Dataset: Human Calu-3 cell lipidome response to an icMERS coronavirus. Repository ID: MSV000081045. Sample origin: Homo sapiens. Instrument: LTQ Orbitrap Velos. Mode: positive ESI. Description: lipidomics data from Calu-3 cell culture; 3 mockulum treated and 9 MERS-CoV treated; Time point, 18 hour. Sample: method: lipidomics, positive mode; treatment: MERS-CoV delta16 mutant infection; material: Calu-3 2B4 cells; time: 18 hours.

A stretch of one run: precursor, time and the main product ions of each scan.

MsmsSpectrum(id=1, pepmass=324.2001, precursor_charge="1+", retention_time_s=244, m_z=[140.1431,150.0543,289.1786,141.1446,306.2490,267.1208,280.8314,162.9339,311.1375,102.9875], i=[10000,3961,2880,2463,2394,2355,1419,1410,1400,1350])

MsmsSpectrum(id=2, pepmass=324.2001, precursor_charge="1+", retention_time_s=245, m_z=[306.2129,307.1604,267.1107,289.2492,265.0691,240.1601,140.0546,193.1450,288.2508,209.1495], i=[10000,9126,3857,3162,3105,2786,2463,2134,1583,1544])

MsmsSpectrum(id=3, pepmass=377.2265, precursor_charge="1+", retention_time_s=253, m_z=[359.3303,174.1176,321.2036,368.4134,323.6903,271.0423,319.2186,169.1159,297.1654,295.1449], i=[10000,3989,3333,3228,2476,2379,2065,1841,1825,1794])

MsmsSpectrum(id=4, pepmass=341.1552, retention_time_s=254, m_z=[209.0599,323.2418,267.1414,253.1292,193.1043,281.0819,183.0300,324.3271,136.9664,283.1457], i=[10000,7173,7061,5342,2915,2744,2617,2162,1543,1279])

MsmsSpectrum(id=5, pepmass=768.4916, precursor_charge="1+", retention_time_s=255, m_z=[751.6985,751.0730,752.3499,707.0413,742.1724], i=[10000,1737,659,340,329])

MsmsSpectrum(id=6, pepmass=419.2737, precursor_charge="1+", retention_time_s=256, m_z=[401.2251,275.1364,402.3121,212.9818,345.2173,361.1734,375.4348,370.0608,410.8517,149.0553], i=[10000,9556,7573,6094,4014,2732,2705,2644,2537,2195])

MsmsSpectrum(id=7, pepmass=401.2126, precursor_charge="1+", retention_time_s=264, m_z=[313.1860,195.0781,327.2098,253.1703,181.0793,255.1213,269.2168,383.3625,239.1283,122.9312], i=[10000,4219,3477,3340,2993,1578,1543,1201,1107,1065])

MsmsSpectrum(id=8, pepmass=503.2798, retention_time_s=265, m_z=[429.2916,253.1455,311.1926,371.2273,195.0788,369.2584,443.4076,239.0653,181.0245,383.2555], i=[10000,8867,8281,7456,7285,3884,3210,2345,2006,1722])

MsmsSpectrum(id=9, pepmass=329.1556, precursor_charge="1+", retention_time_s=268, m_z=[255.0885,197.0818,183.0168,136.9842,269.1470,181.0586,195.0866,311.1815,122.9802,138.9940], i=[10000,7446,3042,2389,2126,1638,1532,1101,1046,950])

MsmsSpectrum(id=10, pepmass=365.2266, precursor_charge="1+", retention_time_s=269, m_z=[174.1564,347.2577,307.1218,305.1340,348.2825,277.1593,333.2547,329.2809,227.0691,308.1935], i=[10000,9058,4756,3779,3306,3132,1608,1184,1133,1114])

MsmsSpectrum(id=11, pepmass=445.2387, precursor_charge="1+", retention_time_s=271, m_z=[371.2142,253.1096,195.0248,313.1619,385.2784,429.1313,181.0211,311.1978,255.0995,136.9637], i=[10000,6426,6152,5479,3582,3157,3154,2305,1367,1329])

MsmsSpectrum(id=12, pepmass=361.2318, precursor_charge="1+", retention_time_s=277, m_z=[343.1991,301.0876,344.2535,329.2007,273.1440,317.1528,269.1830,279.1299,325.3341,253.1087], i=[10000,3706,2712,2269,1959,1904,1781,1332,1317,1220])

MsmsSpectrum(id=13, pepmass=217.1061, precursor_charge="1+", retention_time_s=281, m_z=[199.0804,173.0489,155.0146,200.0989,175.1025,110.9962,161.1025,189.0971,129.1096,175.9874], i=[10000,9590,8027,3933,1166,1005,813,801,793,669])

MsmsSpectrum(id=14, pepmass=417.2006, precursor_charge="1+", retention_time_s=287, m_z=[329.1631,399.2869,343.2375,197.1054,400.2958,255.2336,269.1255,285.1433,382.2505,357.2303], i=[10000,9297,3845,3162,3049,2659,2622,2595,2551,2539])

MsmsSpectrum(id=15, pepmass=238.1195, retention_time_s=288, m_z=[156.1383,238.1203,180.0783,98.0962], i=[10000,9419,2798,1450])

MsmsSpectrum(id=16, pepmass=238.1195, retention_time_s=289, m_z=[156.0810,180.0477,221.1239,220.0974], i=[10000,3142,1263,874])

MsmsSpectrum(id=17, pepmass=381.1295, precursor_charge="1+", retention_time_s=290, m_z=[381.1338,363.3759,321.2268,307.2799,293.2728,323.3048,251.2102,233.1636,249.1670,364.3715], i=[10000,2576,1959,1252,1186,953,745,646,624,593])

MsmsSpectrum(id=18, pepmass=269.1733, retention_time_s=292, m_z=[269.1719,209.1535,165.1636,251.1637,233.1534,195.0996,205.1585,163.1481,123.1165,109.1010], i=[10000,2593,2041,1835,995,840,791,745,737,696])

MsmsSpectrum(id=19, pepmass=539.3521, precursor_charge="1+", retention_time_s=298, m_z=[463.2115,215.0128,445.2476,180.9718,481.4084,122.9979,522.2792,157.0601,521.2579,411.2650], i=[10000,8325,4116,3811,3696,2937,1670,1504,1469,1163])

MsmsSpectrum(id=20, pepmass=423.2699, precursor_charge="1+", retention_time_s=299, m_z=[347.2205,365.2196,405.3369,213.1633,215.1523,329.3231,311.2085,363.1546,349.2459,346.0436], i=[10000,6133,2233,1387,955,845,794,790,752,673])

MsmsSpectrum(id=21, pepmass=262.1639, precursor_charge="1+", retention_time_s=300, m_z=[244.1029,245.1738,227.1738,234.2332,217.2599,226.1320,171.0684,202.1206,203.1060,149.1191], i=[10000,7515,3628,2605,2100,1549,1450,1176,1139,1014])

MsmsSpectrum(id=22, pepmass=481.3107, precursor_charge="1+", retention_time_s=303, m_z=[405.2110,423.3429,387.1379,463.2823,369.1051,156.9559,215.0332,421.1747,180.9970,123.0515], i=[10000,7549,2866,1849,1605,1444,1290,967,781,780])

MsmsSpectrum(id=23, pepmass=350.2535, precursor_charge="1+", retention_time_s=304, m_z=[292.2897,332.2625,224.1021,333.3359,335.3870,276.1749,220.1899,293.2002,318.2622,179.9979], i=[10000,5645,1622,1532,1073,1043,806,769,679,632])

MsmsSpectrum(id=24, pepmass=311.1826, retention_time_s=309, m_z=[293.1785,253.1951,251.1314,237.1419,294.1793,223.1258,179.0861,275.1692,155.0833,140.1306], i=[10000,2128,1814,1648,1533,1262,1255,1186,1024,900])

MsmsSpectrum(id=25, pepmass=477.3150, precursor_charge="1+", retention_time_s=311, m_z=[459.2982,460.3206,419.2504,383.3203,401.3552,365.3175,367.3050,251.1726,229.1870,378.3435], i=[10000,4951,4849,4705,2917,2417,2244,2201,2190,2118])

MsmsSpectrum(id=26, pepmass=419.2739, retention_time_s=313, m_z=[320.1898,401.1587,275.0709,374.3118,361.3100,100.0861,292.1115,402.1728,359.1464,343.3131], i=[10000,8647,8564,8101,7500,4607,3728,3550,2761,2417])

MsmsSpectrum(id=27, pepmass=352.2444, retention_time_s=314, m_z=[335.2694,334.3072,292.1639,295.2419,194.1609,294.3256,320.2465,203.0791,279.2234,252.1517], i=[10000,9907,2703,2030,1951,1699,1616,1494,1479,1333])

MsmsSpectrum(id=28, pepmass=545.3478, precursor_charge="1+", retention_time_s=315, m_z=[485.2779,353.2843,536.5491,528.2639,527.1169,471.3723,295.1762,411.3766,487.3888,311.2809], i=[10000,8994,8120,7896,6641,6592,5396,5000,3960,3206])

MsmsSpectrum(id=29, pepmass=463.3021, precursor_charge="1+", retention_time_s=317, m_z=[171.1489,172.1524,140.1422,100.1111,237.8620,178.1688,121.8803,99.9811,230.2743,121.8665], i=[10000,5752,649,645,589,498,492,470,464,433])

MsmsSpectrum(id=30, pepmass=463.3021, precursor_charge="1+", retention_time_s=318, m_z=[446.1981,445.3772,171.0672,405.3422,172.0487,369.2804,157.0478,387.4243,351.3384,427.3284], i=[10000,7300,5630,3872,3547,1848,1257,1158,1121,1116])

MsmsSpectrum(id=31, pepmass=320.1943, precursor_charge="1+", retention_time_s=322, m_z=[303.1743,302.1515,237.0997,264.0427,301.3022,285.1938,246.1181,227.1357,245.0849,99.0755], i=[10000,8810,4375,2091,1923,1759,1658,1611,1389,1308])

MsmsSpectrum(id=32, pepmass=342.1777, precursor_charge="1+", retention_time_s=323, m_z=[325.2330,324.2597,307.2128,91.0513,235.0967,297.1971,310.3283,279.1448,236.0684,327.2063], i=[10000,7876,3365,2796,2787,2318,2236,1985,1434,1313])

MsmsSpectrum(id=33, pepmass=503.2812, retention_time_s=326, m_z=[503.2754,443.2970,253.1408,311.1823,429.2463,195.0990,371.2336,239.1251,369.2245,181.0831], i=[10000,3030,2974,2930,2527,2020,1675,878,865,857])

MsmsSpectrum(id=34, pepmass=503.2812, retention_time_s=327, m_z=[429.2610,443.3127,371.2407,311.1719,253.0921,195.0175,369.1927,313.1870,385.3354,239.1162], i=[10000,9619,8252,6460,4917,3792,2817,2310,1902,1687])

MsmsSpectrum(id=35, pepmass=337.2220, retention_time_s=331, m_z=[292.1715,319.2364,320.2105,279.2189,277.2269,305.2400], i=[10000,2136,1615,823,546,458])

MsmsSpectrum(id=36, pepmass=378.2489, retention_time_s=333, m_z=[360.2277,292.2014,332.2333,277.1542,286.1548], i=[10000,3796,889,670,320])

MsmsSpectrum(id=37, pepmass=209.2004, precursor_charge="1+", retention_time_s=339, m_z=[191.0931,123.0338,149.0371,163.0676,112.9733,135.0685,151.0029,167.0464,173.1335,165.1512], i=[10000,3760,3752,1631,1257,1189,949,817,432,430])

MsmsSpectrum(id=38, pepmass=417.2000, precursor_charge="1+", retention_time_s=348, m_z=[399.3084,359.1869,332.2928,357.3150,385.3449,372.3309,285.2135,343.3182,400.3579,409.3800], i=[10000,5772,4122,3269,2762,1867,1801,1789,1706,1669])

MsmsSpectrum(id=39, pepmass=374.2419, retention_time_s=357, m_z=[319.0792,356.3242,291.1423,357.1771,292.1730,329.1873,290.1381,318.1940,339.2116,311.2593], i=[10000,4934,4827,2868,1251,1248,1140,978,903,736])

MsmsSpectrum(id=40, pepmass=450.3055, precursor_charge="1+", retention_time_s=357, m_z=[292.2014,450.3096,392.2819,392.2394,391.2739,95.9858,196.0066,234.2274,116.0011,345.6883], i=[10000,3113,1423,875,573,556,514,483,480,463])

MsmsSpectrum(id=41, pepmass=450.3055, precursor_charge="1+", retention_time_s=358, m_z=[392.3142,394.0757,432.3752,391.3686,433.3334,292.2127,374.3755,393.1976,387.2903,390.2477], i=[10000,2527,2400,1111,1033,960,871,843,607,590])

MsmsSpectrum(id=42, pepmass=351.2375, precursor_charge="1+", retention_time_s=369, m_z=[333.2202,293.1131,334.2760,291.2307,277.1678,263.1891,319.1739,251.1542,237.1260,223.0928], i=[10000,4998,3911,3137,1385,1296,1255,1158,1075,1052])

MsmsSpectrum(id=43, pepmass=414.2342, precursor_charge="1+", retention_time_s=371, m_z=[397.2527,396.2850,356.2031,355.2754,354.2290,296.2806,379.2168,313.1790,281.1014,382.2843], i=[10000,6463,3074,2889,2807,2227,2086,2048,1674,1508])

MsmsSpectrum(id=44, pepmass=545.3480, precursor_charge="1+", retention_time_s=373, m_z=[353.2285,429.2458,295.1880,237.1457,253.1406,471.2879,369.2237,355.2093,311.1826,411.2698], i=[10000,8391,8260,5659,5499,5414,4915,4643,4153,3848])

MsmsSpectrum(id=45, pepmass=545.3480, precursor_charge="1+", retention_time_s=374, m_z=[471.3580,429.3568,353.3165,485.4042,413.2891,527.2676,425.3013,295.1908,369.3437,411.3926], i=[10000,9526,8271,7314,5605,5537,5044,4568,4043,3967])

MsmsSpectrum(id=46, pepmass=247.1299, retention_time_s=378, m_z=[219.1318,229.1257,201.0860,149.0164,205.1379,173.0201,124.9763,191.1525,135.0648,203.1692], i=[10000,9497,3469,2861,1892,1460,1213,1010,992,945])

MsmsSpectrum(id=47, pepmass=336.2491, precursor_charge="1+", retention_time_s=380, m_z=[318.2232,252.0762,308.1928,319.2800,278.1805,169.1281,304.2414,280.1641], i=[10000,5109,1103,800,599,433,374,334])

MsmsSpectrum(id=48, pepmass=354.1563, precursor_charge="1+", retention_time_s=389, m_z=[103.0274,336.2473,175.0290,337.3053,296.2687,318.2872,294.2400,280.2144,222.1416,271.1308], i=[10000,6600,5588,4321,2265,1612,1390,1386,940,816])

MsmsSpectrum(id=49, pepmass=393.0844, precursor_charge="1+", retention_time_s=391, m_z=[337.0023,292.1548,293.1556], i=[10000,3467,2905])

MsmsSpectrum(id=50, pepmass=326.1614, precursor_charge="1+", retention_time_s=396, m_z=[308.1912,309.1569,243.0483,219.1036,294.2516,307.3261,298.3284,290.1233,222.1770,170.0839], i=[10000,4744,3389,3074,1289,1243,984,978,931,901])

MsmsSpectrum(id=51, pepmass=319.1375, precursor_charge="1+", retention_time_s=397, m_z=[263.0464,218.1024,275.1730,219.1110,149.0596,301.2152], i=[10000,1013,832,572,453,413])

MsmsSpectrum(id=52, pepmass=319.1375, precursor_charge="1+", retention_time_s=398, m_z=[263.0077,273.0524,301.1424,261.0717,302.2732,275.1963,277.1075,259.1041,300.2340,283.1929], i=[10000,4521,3770,1003,878,727,712,624,518,466])

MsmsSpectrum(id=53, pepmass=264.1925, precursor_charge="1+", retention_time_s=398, m_z=[264.1931,149.0596,150.0630,183.0802,201.1274,232.1334,246.1849,189.0910,245.1530,217.1222], i=[10000,564,480,220,200,198,176,170,132,132])

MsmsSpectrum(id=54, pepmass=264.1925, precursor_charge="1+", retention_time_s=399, m_z=[247.1497,246.1503,232.1134,236.0804,149.9965,148.9797,245.1618,190.1324,218.1024,201.1779], i=[10000,9565,6714,3569,3474,3374,2710,2595,2316,2203])

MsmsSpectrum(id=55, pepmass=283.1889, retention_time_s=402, m_z=[283.1870,247.1689,265.1791,109.1009,237.1842,219.1740,225.1454,155.1065,137.0960,95.0850], i=[10000,6582,3535,2952,2910,2900,2190,1890,1338,1093])

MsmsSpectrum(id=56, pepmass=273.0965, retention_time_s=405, m_z=[212.9664,255.0984,245.1372,215.1538,231.1871,202.9940,256.1271,229.0931,237.1801,207.1167], i=[10000,5645,1451,1154,1134,1040,952,752,752,690])

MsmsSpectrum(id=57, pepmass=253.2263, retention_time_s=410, m_z=[235.1358,217.0915,195.0308,225.1261,211.0907,236.1265,193.1295,197.0814,207.0725,175.0210], i=[10000,2520,1384,1131,884,850,676,563,544,541])

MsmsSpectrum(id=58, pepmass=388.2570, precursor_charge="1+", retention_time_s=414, m_z=[371.2271,370.3161,105.0849,352.3312,282.2031,325.3538,304.2496,303.1980,328.1726,106.0821], i=[10000,9834,2506,2459,2394,2046,1618,1226,1077,1054])

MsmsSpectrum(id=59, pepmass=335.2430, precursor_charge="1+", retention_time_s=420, m_z=[335.2408,277.1776,251.1224,293.1850,277.1409,250.1200,224.1250,207.1350,225.1257,317.2279], i=[10000,445,435,349,142,128,125,98,78,66])

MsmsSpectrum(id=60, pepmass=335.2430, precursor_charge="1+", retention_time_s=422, m_z=[317.2052,251.1621,277.2105,250.0293,307.2088,293.2690,318.2463,303.2402,299.2703,289.2392], i=[10000,9478,5513,1725,1646,1627,1536,1477,1320,1287])
